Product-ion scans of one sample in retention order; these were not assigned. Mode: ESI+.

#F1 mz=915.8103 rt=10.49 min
mass       height
=====================
915.8078   24
879.7356   100
613.8875   7
612.8833   19
611.8768   25
610.8701   5

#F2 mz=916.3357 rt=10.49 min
mass       height
=====================
916.3323   100
879.7339   4
613.8889   16
612.8832   45
611.8766   50
610.8695   4

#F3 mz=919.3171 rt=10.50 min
mass       height
=====================
916.3355   12
615.8970   6
614.8926   100
613.8895   64
612.8837   12
611.8769   10

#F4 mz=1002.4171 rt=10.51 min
mass       height
=====================
959.3725   5
958.8734   100
944.8553   42
102.1286   7

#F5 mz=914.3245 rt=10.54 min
mass       height
=====================
914.3221   100
912.7956   4
912.3095   14
905.7511   15
894.8583   1
615.5295   1
613.8883   4
612.8822   11
611.8762   19
610.8704   27
609.8641   25
608.8563   5
607.8520   3
601.5146   1
591.5317   1

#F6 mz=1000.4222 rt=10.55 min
mass       height
=====================
1000.4222  19
985.3997   10
984.8856   100
970.8686   96
914.3189   14
102.1290   4

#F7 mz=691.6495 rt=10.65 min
mass       height
=====================
370.3543   100
369.3506   92

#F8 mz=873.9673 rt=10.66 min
mass       height
=====================
850.7800   35
577.5170   100
551.5010   57

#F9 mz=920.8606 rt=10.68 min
mass       height
=====================
920.8564   59
917.8207   58
881.7513   100
613.8856   6
88.1131    14

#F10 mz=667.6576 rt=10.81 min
mass       height
=====================
370.3533   100
369.3495   94
161.1323   5
147.1167   4

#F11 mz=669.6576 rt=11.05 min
mass       height
=====================
370.3554   100
369.3516   67

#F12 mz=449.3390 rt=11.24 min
mass       height
=====================
449.3364   69
59.0627    100

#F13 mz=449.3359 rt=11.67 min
mass       height
=====================
449.3394   82
59.0628    100

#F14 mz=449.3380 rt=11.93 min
mass       height
=====================
449.3418   76
59.0627    100

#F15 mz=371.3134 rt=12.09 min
mass       height
=====================
354.3720   98
354.3373   24
311.1263   38
284.1962   7
268.2626   71
244.9535   20
147.0612   11
129.0525   15
88.1143    28
59.0627    100
57.0735    10

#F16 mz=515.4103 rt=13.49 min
mass       height
=====================
515.4126   100
455.2201   20
437.2102   14
342.9642   9
329.2147   40
260.9684   6
178.9580   7
161.0262   3
143.0152   42
125.1067   9
88.1139    6
55.0235    3

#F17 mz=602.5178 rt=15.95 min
mass       height
=====================
602.5126   100
483.3672   6
469.3513   2
212.1169   37
88.1126    26

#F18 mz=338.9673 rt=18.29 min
mass       height
=====================
338.9662   48
335.0330   38
292.9852   89
279.1083   31
279.0735   35
279.0379   14
274.9757   25
250.9966   15
237.1000   33
237.0645   62
237.0265   52
219.0935   16
219.0557   19
210.9577   18
195.0493   22
195.0172   100
177.1640   21
177.1364   22
177.0421   26
177.0079   39
158.9953   15
149.0246   14

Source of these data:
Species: Homo sapiens
Material: plasma
Study: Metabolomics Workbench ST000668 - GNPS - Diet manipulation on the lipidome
